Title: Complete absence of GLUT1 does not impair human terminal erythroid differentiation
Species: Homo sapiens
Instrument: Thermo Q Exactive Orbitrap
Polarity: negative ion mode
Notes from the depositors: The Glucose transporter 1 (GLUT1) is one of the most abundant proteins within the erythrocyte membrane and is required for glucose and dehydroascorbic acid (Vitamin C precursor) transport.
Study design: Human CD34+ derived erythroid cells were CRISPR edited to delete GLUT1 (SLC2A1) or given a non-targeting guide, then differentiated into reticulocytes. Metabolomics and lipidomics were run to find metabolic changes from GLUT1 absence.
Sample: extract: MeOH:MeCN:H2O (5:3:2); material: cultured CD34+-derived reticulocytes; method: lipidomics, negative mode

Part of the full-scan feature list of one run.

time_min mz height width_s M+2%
4.42 191.1071 1.5e4 5 -
4.43 206.9741 5.7e4 55 -
4.43 398.1158 2.0e4 10 -
4.43 201.1490 1.7e4 2 -
4.43 211.1699 1.7e4 9 -
4.43 141.0910 1.7e4 21 -
4.43 227.9896 1.5e4 7 -
4.43 207.0697 1.4e4 4 -
4.43 427.2340 1.3e4 4 -
4.44 288.9952 7.2e4 89 -
4.44 173.0447 7.0e4 89 -
4.44 165.0582 3.1e4 69 -
4.44 343.1772 2.5e4 58 -
4.44 243.0874 2.4e4 60 -
4.44 289.1294 2.3e4 61 -
4.44 225.1131 2.3e4 63 -
4.44 283.1191 2.2e4 45 -
4.44 259.0824 2.0e4 43 -
4.44 199.9013 1.5e4 9 -
4.44 251.1289 1.4e4 6 -
4.44 431.2290 2.8e4 69 -
4.44 197.0814 2.3e4 62 -
4.44 347.1715 1.9e4 14 -
4.44 473.2394 1.8e4 17 -
4.44 145.0859 1.6e4 13 -
4.44 211.1084 1.6e4 5 -
4.44 170.1178 1.3e4 3 -
4.45 325.1846 1.6e5 70 -
4.45 145.8643 3.6e4 4 -
4.45 502.2091 2.7e4 60 -
4.45 401.2185 2.3e4 62 -
4.45 327.2178 2.1e4 11 -
4.45 237.0914 2.0e4 12 -
4.45 195.1021 1.5e4 6 -
4.45 236.9918 1.5e4 2 -
4.46 265.1482 1.2e5 70 -
4.46 301.1299 3.0e4 68 -
4.46 153.0217 3.0e4 64 -
4.46 459.2247 1.7e4 7 -
4.46 289.9993 1.6e4 8 -
